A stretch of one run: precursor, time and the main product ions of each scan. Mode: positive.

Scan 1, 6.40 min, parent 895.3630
296.064|999
297.069|109
459.176|348
460.180|44

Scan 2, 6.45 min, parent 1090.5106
236.089|102
257.187|38
434.265|91
452.276|999
453.279|135
661.224|23

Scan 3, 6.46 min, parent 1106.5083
218.078|61
234.073|38
432.250|28
450.260|999
451.263|121
468.271|471
469.274|56
661.224|45

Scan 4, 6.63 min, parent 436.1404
55.018|29
55.054|50
83.049|49
111.080|52
251.069|49
252.075|25
269.080|20
306.046|57
307.096|119
308.099|38
321.107|31
334.092|35
335.085|999
336.088|297
336.134|64
337.091|20
337.138|24
345.105|25
347.121|29
373.100|70
374.104|26
391.111|29
393.127|30
436.141|38

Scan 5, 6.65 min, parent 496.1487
354.062|999
355.069|682
356.073|63
396.096|22
411.094|150
412.098|22
427.127|67
455.122|308
456.125|46

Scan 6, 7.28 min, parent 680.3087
100.112|49
147.116|69
152.107|43
175.148|47
187.148|57
189.127|58
270.042|91
288.052|93
336.076|105
341.091|53
364.071|140
391.054|69
392.063|40
392.138|52
406.081|60
412.156|382
413.160|52
421.141|138
438.143|266
440.188|118
442.203|93
447.117|84
448.127|101
453.184|58
463.151|56
465.131|999
466.134|129
483.206|99
485.222|80
512.208|52
609.260|860
610.263|190
637.291|266
638.295|64
662.300|69
680.309|389

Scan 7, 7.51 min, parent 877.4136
100.112|73
187.148|73
232.094|123
311.043|68
336.004|82
336.075|169
364.070|249
391.100|62
392.065|617
392.137|92
393.068|78
406.080|83
412.155|246
420.138|70
421.141|141
435.084|84
438.143|652
439.146|86
440.188|90
442.204|74
448.127|818
449.133|152
462.142|65
465.131|824
466.134|108
483.206|250
605.231|102
606.235|74
607.244|180
609.260|737
610.263|182
637.291|194
662.299|448
663.303|116
680.309|999
681.312|284

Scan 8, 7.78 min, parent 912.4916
152.107|62
254.047|64
270.042|109
288.052|112
408.124|125
410.140|252
412.156|945
413.160|129
426.133|93
428.151|106
430.166|346
440.188|149
442.203|78
453.183|112
465.131|181
466.202|69
482.199|94
483.205|153
484.213|999
485.218|204
501.216|372
502.223|662
503.228|101
525.240|387
526.243|68
596.252|64
607.244|112
609.298|101
697.311|210
769.383|158
841.441|440
842.445|157
869.473|160
870.478|61
894.479|63
912.492|499

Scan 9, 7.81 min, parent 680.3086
100.112|46
147.116|73
152.107|49
175.148|49
187.148|55
189.127|51
270.042|99
288.052|88
336.076|105
341.091|60
364.071|147
391.053|66
392.063|42
392.139|49
406.080|58
412.156|377
413.160|58
421.141|148
438.143|265
440.188|126
442.203|104
447.117|100
448.127|113
453.184|49
463.150|58
465.131|999
466.134|127
483.205|106
485.222|76
512.208|64
609.260|829
610.263|184
637.291|274
638.295|60
662.300|68
680.309|381

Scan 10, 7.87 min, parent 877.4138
100.112|81
187.148|76
311.043|90
336.004|123
336.075|174
364.071|331
391.102|79
392.065|755
392.138|138
393.068|103
406.079|125
412.156|273
420.137|88
421.141|182
435.082|86
438.143|789
439.145|94
440.189|104
442.203|85
447.112|76
448.128|820
449.132|142
462.144|80
465.131|999
466.132|142
483.206|286
605.228|129
606.237|87
607.245|219
609.260|763
610.262|186
637.291|248
662.299|433
663.302|125
680.309|899
681.311|256

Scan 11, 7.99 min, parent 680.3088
100.112|45
147.116|75
152.107|47
175.148|50
187.148|54
189.127|59
270.042|105
288.052|96
336.076|107
341.090|52
364.071|149
391.054|69
392.065|46
392.138|52
406.080|61
412.156|365
413.160|53
421.141|136
438.143|255
440.188|125
442.203|101
447.118|108
448.127|110
453.183|52
463.151|60
465.131|999
466.133|124
483.205|105
485.222|72
512.208|63
609.260|834
610.263|158
637.292|250
638.295|54
662.299|66
680.309|366

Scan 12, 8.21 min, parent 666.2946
147.116|81
175.148|56
187.148|56
189.127|55
256.026|63
274.037|55
322.060|72
350.056|86
364.071|40
377.042|49
378.122|51
392.065|54
398.140|138
407.125|131
412.156|228
424.128|265
426.177|40
428.187|65
433.101|91
434.111|101
440.188|63
448.130|42
449.135|63
451.115|999
452.118|108
453.183|51
469.192|41
471.207|53
483.207|56
498.193|40
595.245|829
596.249|161
623.276|244
624.279|49
648.284|67
666.294|367

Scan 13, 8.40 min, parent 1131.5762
163.024|73
236.089|93
408.124|77
410.140|188
412.156|857
412.280|117
413.161|82
428.152|83
430.167|221
440.187|145
442.204|82
453.184|120
465.131|377
483.207|123
484.213|916
485.219|136
501.216|238
502.224|623
525.240|361
607.244|125
609.261|202
637.293|74
679.301|67
680.308|112
697.312|251
703.294|66
769.384|272
797.415|83
823.433|125
841.440|557
842.443|120
869.473|205
894.482|80
912.491|999
913.494|193
1131.578|816

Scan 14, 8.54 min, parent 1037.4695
175.148|97
184.073|115
201.164|92
319.085|65
322.060|102
337.096|54
350.018|552
350.056|151
351.063|68
377.041|57
394.044|81
395.051|72
404.063|93
406.081|756
407.083|70
417.072|154
418.166|191
419.088|392
432.096|191
446.111|69
453.159|56
455.088|71
469.141|53
476.123|233
498.180|80
516.190|999
517.195|130
523.113|112
544.185|111
606.237|62
621.223|133
638.226|328
650.262|73
666.221|61
718.325|58
840.360|62

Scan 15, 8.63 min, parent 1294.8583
156.138|70
159.112|46
171.149|20
184.133|218
187.107|72
199.144|51
242.149|21
253.154|390
254.157|22
271.165|174
298.211|29
300.191|82
312.227|26
324.227|95
342.238|44
352.222|608
353.225|53
370.232|532
371.235|45
385.243|51
483.316|715
484.319|77
498.328|22
568.369|999
569.372|133
681.451|361
682.453|56
794.535|123
795.539|27
1093.683|37

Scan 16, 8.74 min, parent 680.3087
100.112|45
147.117|72
152.107|46
175.148|52
187.148|55
189.127|63
270.042|93
288.052|97
336.076|104
341.091|63
364.071|134
391.054|74
392.063|39
392.138|41
406.081|57
412.156|390
413.160|55
421.141|142
438.143|226
440.188|125
442.203|97
447.118|108
448.127|91
453.183|53
463.151|55
465.131|999
466.134|124
483.205|97
485.222|73
512.208|66
609.260|818
610.263|178
637.292|253
638.295|54
662.299|53
680.309|396

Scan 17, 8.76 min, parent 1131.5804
198.112|102
236.089|81
410.140|143
412.156|698
412.281|111
413.160|86
428.150|93
430.166|246
440.187|147
442.201|68
453.183|100
465.131|281
483.206|117
484.213|778
485.220|131
501.217|217
502.224|571
503.229|68
525.240|315
596.253|64
607.245|127
609.269|146
637.291|71
679.301|83
680.308|92
697.311|240
769.383|254
797.416|77
823.436|106
841.441|545
842.444|113
869.474|169
894.480|86
912.492|999
913.495|218
1131.580|759

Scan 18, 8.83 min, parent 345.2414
67.054|174
69.070|162
81.070|358
95.049|993
95.085|405
102.091|240
105.070|150
107.085|358
109.101|999
119.085|165
121.101|341
123.044|925
123.116|176
125.059|266
133.101|182
135.116|413
141.054|202
145.101|364
147.116|350
149.132|180
155.070|685
157.101|174
159.116|197
163.148|155
187.148|383
189.163|399
191.179|456
200.091|291
201.163|198
231.137|146
295.204|409
313.215|298
326.211|211
327.192|190
327.233|325
345.245|577

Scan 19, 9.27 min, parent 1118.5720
163.023|150
220.094|264
236.088|192
321.239|176
398.141|162
410.138|141
412.156|789
413.160|238
430.168|233
451.113|137
465.131|210
470.200|136
483.205|154
484.213|950
485.217|361
501.216|263
502.223|644
503.227|224
525.241|378
526.243|158
595.242|139
596.248|134
639.492|231
697.310|199
719.293|166
769.385|204
827.428|145
841.441|399
842.443|357
898.475|222
899.478|208
912.492|700
913.493|664
920.733|179
921.748|999
1118.561|782

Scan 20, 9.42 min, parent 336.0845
67.054|30
69.070|31
81.070|51
95.085|43
109.101|20
169.974|47
187.985|88
197.968|31
211.001|100
215.980|52
229.959|999
230.962|32
233.990|146
238.996|327
254.032|35
257.006|111
280.022|96
290.053|64
295.058|231
296.061|21
313.069|397
314.071|31
336.085|418

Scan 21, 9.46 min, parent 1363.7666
236.089|57
380.218|50
410.140|59
412.156|335
412.280|55
413.159|33
428.151|35
430.167|104
440.187|64
453.182|49
465.131|67
466.204|35
482.200|32
483.206|53
484.214|397
485.220|55
501.217|100
502.224|272
525.241|160
607.243|63
609.299|51
625.255|33
679.298|47
697.312|119
769.384|145
770.389|33
797.417|41
799.431|36
823.430|65
841.441|229
842.443|48
869.473|91
912.491|194
913.492|35
935.481|74
1363.765|999

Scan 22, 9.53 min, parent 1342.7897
410.140|122
412.156|591
412.281|100
413.159|201
428.150|77
430.166|229
431.170|70
440.187|111
453.182|102
465.131|126
483.205|137
484.213|758
485.217|267
501.216|294
502.223|587
503.228|171
525.240|337
526.243|130
607.245|101
609.301|84
697.312|221
698.315|119
769.385|228
770.387|146
797.418|78
823.432|101
824.434|72
841.440|477
842.444|337
869.473|153
870.476|131
894.478|109
895.483|85
912.492|999
913.495|784
914.496|133

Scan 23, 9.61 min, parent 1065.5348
147.117|65
175.148|65
184.073|195
198.112|82
364.071|70
398.141|319
407.124|112
412.159|104
424.127|212
426.175|111
434.112|97
438.141|74
439.169|76
442.202|72
448.125|60
451.115|790
452.118|96
465.130|227
469.190|125
470.197|94
483.211|62
593.232|65
595.245|999
596.248|162
609.260|207
623.277|279
648.284|168
649.293|85
666.295|924
667.305|220
680.310|187
694.289|84
806.390|90
824.403|74
850.421|93
868.433|138

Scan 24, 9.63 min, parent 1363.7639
163.023|67
236.089|119
380.218|90
410.140|136
412.156|619
412.281|86
413.159|147
428.150|82
430.166|204
440.188|114
453.184|82
465.131|175
483.206|92
484.213|728
485.217|242
501.216|157
502.223|481
503.228|140
525.241|299
526.244|109
607.243|106
609.296|85
697.311|189
698.315|91
769.383|203
770.388|129
797.414|72
823.432|83
841.440|307
842.444|201
869.474|130
870.475|88
912.492|266
913.494|179
935.481|119
1363.766|999

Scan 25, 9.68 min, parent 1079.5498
175.148|101
184.073|149
184.096|76
336.075|85
364.071|142
410.142|105
412.156|376
421.140|129
432.095|109
438.142|334
440.189|156
442.204|76
448.128|165
453.186|88
465.131|913
466.134|127
476.119|128
483.206|193
484.214|166
485.222|71
605.229|89
606.235|82
607.246|111
609.260|999
610.262|206
637.291|348
638.295|85
662.300|209
663.307|160
680.309|889
681.314|304
690.296|72
708.304|142
820.408|112
864.435|211
882.447|160

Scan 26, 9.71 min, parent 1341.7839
288.052|62
408.125|60
410.139|156
412.156|641
412.281|95
413.159|82
426.133|53
428.150|73
430.166|223
440.187|116
453.183|95
465.131|134
482.200|64
483.206|109
484.213|794
485.218|118
501.216|260
502.224|454
503.229|51
525.240|315
581.267|51
596.252|60
607.244|107
609.298|100
625.253|54
679.300|69
697.311|211
769.384|214
797.416|65
823.429|99
841.440|440
842.444|107
869.472|160
894.481|97
912.491|999
913.494|253

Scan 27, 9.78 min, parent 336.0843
67.054|41
69.070|27
81.070|53
93.070|20
95.085|40
109.101|21
163.112|35
169.974|51
187.985|91
197.967|36
211.001|97
215.979|56
229.959|999
230.962|35
233.990|136
238.996|353
254.032|34
257.006|105
280.022|95
290.053|74
295.058|227
313.069|418
314.072|36
336.084|475

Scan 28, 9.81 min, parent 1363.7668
163.024|39
236.089|69
380.218|59
410.140|79
412.156|396
412.281|74
413.160|40
426.133|32
428.151|48
430.166|123
440.188|67
453.182|58
465.131|101
482.202|38
483.207|57
484.213|444
485.218|63
501.217|90
502.224|285
525.240|177
581.267|30
607.244|65
609.297|58
679.302|47
697.311|129
769.383|156
797.414|53
799.431|32
823.433|60
841.441|207
842.445|45
869.471|91
912.491|172
913.498|36
935.481|71
1363.765|999

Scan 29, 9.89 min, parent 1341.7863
288.051|54
408.124|59
410.141|123
412.156|532
412.281|81
413.159|138
428.150|74
430.167|176
431.171|56
440.187|97
453.183|78
465.131|119
483.205|98
484.213|625
485.217|220
501.216|245
502.223|456
503.228|124
525.240|284
526.244|89
607.244|96
609.300|62
697.312|166
698.314|79
769.384|170
770.389|103
823.432|72
841.441|444
842.444|281
869.473|135
870.476|113
894.481|96
895.485|85
912.491|999
913.495|777
914.496|117

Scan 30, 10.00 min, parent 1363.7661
163.024|25
236.089|42
380.219|43
410.140|37
412.156|199
412.282|41
413.160|24
430.166|80
440.187|41
453.183|34
465.131|51
483.207|42
484.213|272
485.219|41
501.217|90
502.224|205
525.240|146
596.254|33
607.244|52
609.299|39
679.302|38
697.312|116
769.384|117
770.386|27
797.416|37
799.432|28
823.432|55
841.440|201
842.445|45
851.462|25
869.473|87
912.491|175
913.496|36
934.474|23
935.481|64
1363.766|999

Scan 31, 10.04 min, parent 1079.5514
147.117|51
175.148|47
184.097|57
189.128|38
336.076|64
341.091|54
364.071|100
392.138|39
406.080|49
412.156|398
413.161|47
421.141|103
438.143|188
440.188|114
442.204|82
447.117|65
448.127|70
453.183|93
463.148|76
465.131|847
466.135|96
483.205|106
484.214|71
485.222|66
512.208|49
607.247|46
609.260|999
610.263|183
637.292|309
638.293|62
662.300|82
680.309|877
681.311|194
708.302|70
820.404|39
882.448|83

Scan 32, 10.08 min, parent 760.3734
60.081|26
86.096|106
124.999|53
184.073|999
185.076|112
214.107|20
334.110|35
433.214|26
529.198|92
545.194|32
671.312|62
672.317|21
689.321|56
760.370|169

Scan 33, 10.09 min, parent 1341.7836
408.126|37
410.140|88
412.156|353
412.281|65
413.159|38
428.150|51
430.166|125
440.186|64
442.203|34
453.183|48
465.130|88
482.198|34
483.207|77
484.213|443
485.220|64
501.216|191
502.223|311
503.228|33
525.240|228
526.245|34
596.252|41
607.243|63
609.297|57
625.254|37
679.299|48
697.310|151
769.383|161
797.415|53
799.427|33
823.432|69
841.440|400
842.446|93
869.472|160
894.479|93
912.491|999
913.494|240

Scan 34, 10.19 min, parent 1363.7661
163.024|73
236.089|124
380.218|85
410.140|147
412.156|625
412.280|89
413.159|172
428.150|74
430.167|193
440.188|118
453.182|91
465.131|155
483.205|88
484.213|736
485.217|266
501.216|144
502.224|467
503.227|142
525.240|298
526.243|110
607.244|97
609.299|91
697.311|206
698.314|89
769.383|183
770.387|122
823.431|84
841.441|295
842.443|217
869.472|118
870.474|99
912.492|250
913.494|184
935.480|117
936.488|76
1363.766|999

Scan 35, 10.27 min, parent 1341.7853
408.124|39
410.140|79
412.156|381
412.280|60
413.161|52
426.136|38
428.149|52
430.166|147
440.187|64
453.182|75
465.130|88
482.204|39
483.206|79
484.213|491
485.220|71
501.217|198
502.224|305
503.228|44
525.240|242
526.242|39
596.253|43
607.244|67
609.298|68
625.254|39
679.302|54
697.312|154
769.384|157
770.386|39
797.415|53
823.432|85
841.440|423
842.445|99
869.472|152
894.481|104
912.491|999
913.495|264

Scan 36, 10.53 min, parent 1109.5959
198.112|191
336.075|80
341.091|85
364.071|114
410.141|126
412.156|736
413.160|100
421.140|128
430.166|440
438.141|210
440.188|205
442.204|122
453.183|152
465.130|999
466.134|89
483.206|352
484.213|419
485.222|130
501.216|870
502.223|291
525.239|163
596.253|95
607.244|118
609.258|972
610.262|131
637.290|295
662.299|133
680.308|664
681.312|108
823.432|182
841.440|226
876.472|80
894.480|532
895.484|111
911.726|157
912.478|368

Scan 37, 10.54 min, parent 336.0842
81.070|31
95.049|36
95.085|30
121.101|28
123.044|34
163.111|46
169.974|45
187.985|90
197.969|36
211.001|125
215.979|50
229.959|999
230.962|46
233.990|140
238.996|374
254.032|47
257.006|101
257.081|35
257.153|26
280.022|129
290.052|74
295.058|318
313.068|552
314.070|40
317.174|29
336.084|679

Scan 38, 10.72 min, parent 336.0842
67.054|29
81.070|23
95.085|24
121.101|24
123.044|36
163.112|49
169.974|43
182.081|25
187.985|84
196.112|30
211.000|103
215.980|46
229.959|999
230.963|48
233.990|138
238.996|359
239.999|23
254.031|27
257.006|129
257.080|41
257.153|22
267.137|28
280.022|113
285.147|36
290.053|81
295.058|280
313.068|499
314.071|49
336.084|722

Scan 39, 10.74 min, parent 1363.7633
163.024|37
236.089|54
380.219|58
410.140|75
412.156|358
412.281|61
413.161|36
428.151|37
430.166|115
440.187|67
453.183|65
465.131|86
483.206|48
484.213|453
485.217|67
501.216|95
502.224|318
525.240|208
607.244|79
609.299|56
625.252|39
679.302|46
697.311|139
769.383|154
770.382|34
797.418|62
823.431|63
841.441|238
842.442|60
851.461|35
869.470|99
912.491|174
913.492|43
934.473|35
935.481|90
1363.765|999

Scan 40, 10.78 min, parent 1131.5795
198.112|59
236.089|111
410.140|104
412.156|510
412.280|83
428.151|55
430.166|194
440.189|103
453.183|94
465.131|190
483.206|92
484.213|548
485.218|115
501.217|209
502.224|423
525.239|323
596.250|66
607.244|93
609.267|125
637.292|58
679.301|69
680.305|70
697.311|214
769.385|230
770.388|60
797.415|55
823.431|101
841.441|449
842.444|115
869.471|149
894.477|79
912.492|999
913.496|245
933.715|121
934.714|79
1131.583|767

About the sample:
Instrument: Q Exactive
Study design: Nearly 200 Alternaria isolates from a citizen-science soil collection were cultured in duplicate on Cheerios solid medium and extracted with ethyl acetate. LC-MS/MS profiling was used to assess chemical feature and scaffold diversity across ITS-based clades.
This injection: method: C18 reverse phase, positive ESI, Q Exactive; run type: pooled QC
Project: Chemical and Genetic Fungal Diversity
MassIVE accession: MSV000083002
